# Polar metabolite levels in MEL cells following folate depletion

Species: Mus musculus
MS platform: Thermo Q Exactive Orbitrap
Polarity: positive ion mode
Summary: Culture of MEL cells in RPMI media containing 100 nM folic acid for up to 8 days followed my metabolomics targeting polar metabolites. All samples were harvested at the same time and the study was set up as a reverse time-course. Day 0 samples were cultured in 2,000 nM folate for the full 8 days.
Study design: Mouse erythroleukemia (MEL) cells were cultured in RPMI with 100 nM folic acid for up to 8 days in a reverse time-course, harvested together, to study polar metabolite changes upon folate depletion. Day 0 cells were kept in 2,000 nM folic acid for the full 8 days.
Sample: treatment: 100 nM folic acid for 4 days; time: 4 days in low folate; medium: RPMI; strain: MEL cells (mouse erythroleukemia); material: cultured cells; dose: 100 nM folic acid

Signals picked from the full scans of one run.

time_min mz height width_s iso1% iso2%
7.32 127.050 1.5e5 9 - -
7.32 220.129 1.4e5 9 - -
7.32 211.200 1.2e5 14 - -
7.32 98.096 1.1e5 21 - -
7.32 190.035 9.5e4 14 - -
7.32 262.091 9.5e4 6 - -
7.32 284.098 8.9e4 15 - -
7.32 269.211 8.0e4 9 - -
7.32 241.059 7.8e4 11 - -
7.32 86.060 7.6e4 11 - -
7.32 238.228 6.2e4 61 - -
7.32 354.124 5.4e4 7 - -
7.32 337.170 5.2e4 7 - -
7.32 383.217 5.1e4 9 - -
7.32 274.201 5.0e4 7 - -
7.32 305.171 4.9e4 11 - -
7.32 311.185 4.9e4 11 - -
7.32 304.212 4.9e4 7 - -
7.36 116.036 5.7e5 9 - -
7.36 116.103 5.6e5 14 - -
7.36 241.117 4.9e5 18 - -
7.36 242.125 4.3e5 16 - -
7.36 158.045 4.1e5 14 - -
7.36 140.126 2.4e5 312 - -
7.36 358.980 2.0e5 6 - -
7.36 290.134 1.9e5 10 - -
7.36 174.998 1.4e5 152 - -
7.36 501.389 1.4e5 16 47 -
7.36 310.176 1.1e5 10 - -
7.36 348.070 9.7e4 14 - -
7.36 247.129 9.3e4 9 - -
7.36 294.122 9.0e4 7 - -
7.36 359.253 8.2e4 9 - -
7.36 426.248 7.5e4 7 - -
7.36 283.190 7.2e4 7 - -
7.36 355.116 7.0e4 7 - -
7.36 472.434 6.3e4 5 - -
7.36 359.204 6.2e4 11 - -
7.36 394.222 6.0e4 7 - -
7.36 262.165 6.0e4 7 - -
7.36 286.237 5.9e4 7 - -
7.36 527.435 5.8e4 7 - -
7.36 284.205 5.7e4 7 - -
7.36 273.996 5.6e4 7 - -
7.36 407.177 5.6e4 9 - -
7.36 310.310 5.6e4 9 - -
7.36 292.175 5.5e4 7 - -
7.36 299.136 5.4e4 7 - -
7.36 261.120 5.3e4 5 - -
7.36 400.269 5.2e4 5 - -
7.36 534.378 5.1e4 7 - -
7.36 328.212 5.1e4 7 - -
7.36 309.148 5.0e4 7 - -
7.40 117.076 4.3e5 16 - -
7.40 219.019 3.4e5 18 - -
7.40 354.202 3.1e5 19 - -
7.40 212.212 2.3e5 106 - -
7.40 237.148 2.1e5 16 - -
7.40 298.096 1.8e5 30 - -
7.40 160.153 1.3e5 112 - -
7.40 758.567 1.3e5 37 - -
7.40 329.097 1.1e5 17 - -
7.40 307.122 8.9e4 23 - -
7.40 349.160 7.7e4 7 - -
7.40 473.102 7.4e4 7 - -
7.40 421.335 7.0e4 9 - -
7.40 388.254 6.6e4 7 - -
7.40 340.259 6.5e4 11 - -
7.40 428.239 6.5e4 7 - -
7.40 300.169 6.3e4 7 - -
7.40 343.294 6.2e4 11 - -
7.40 472.111 6.0e4 7 - -
7.40 297.079 5.7e4 7 - -
7.40 428.084 5.7e4 5 - -
7.40 258.170 5.7e4 7 - -
7.40 354.983 5.4e4 7 - -
7.40 399.347 5.3e4 7 - -
7.40 286.176 5.1e4 7 - -
7.40 329.154 4.9e4 5 - -
7.42 506.347 1.2e5 17 13 -
7.44 116.112 6.2e5 11 - -
7.44 116.028 5.6e5 7 - -
7.44 138.053 5.0e5 14 - -
7.44 228.086 2.3e5 16 - -
7.44 114.111 2.3e5 44 - -
7.44 257.124 1.9e5 5 - -
7.44 160.034 1.8e5 18 - -
7.44 221.017 1.7e5 16 - -
7.44 154.026 1.6e5 9 - -
7.44 236.071 1.5e5 23 - -
7.44 256.175 1.1e5 9 - -
7.44 343.174 9.5e4 22 - -
7.44 333.172 9.3e4 7 - -
7.44 361.233 9.1e4 7 - -
7.44 442.243 8.5e4 9 11 -
7.44 434.141 8.3e4 7 - -
7.44 326.017 7.8e4 7 - -
7.44 308.043 7.8e4 7 - -
7.44 292.113 7.7e4 11 - -
7.44 274.103 7.3e4 7 - -
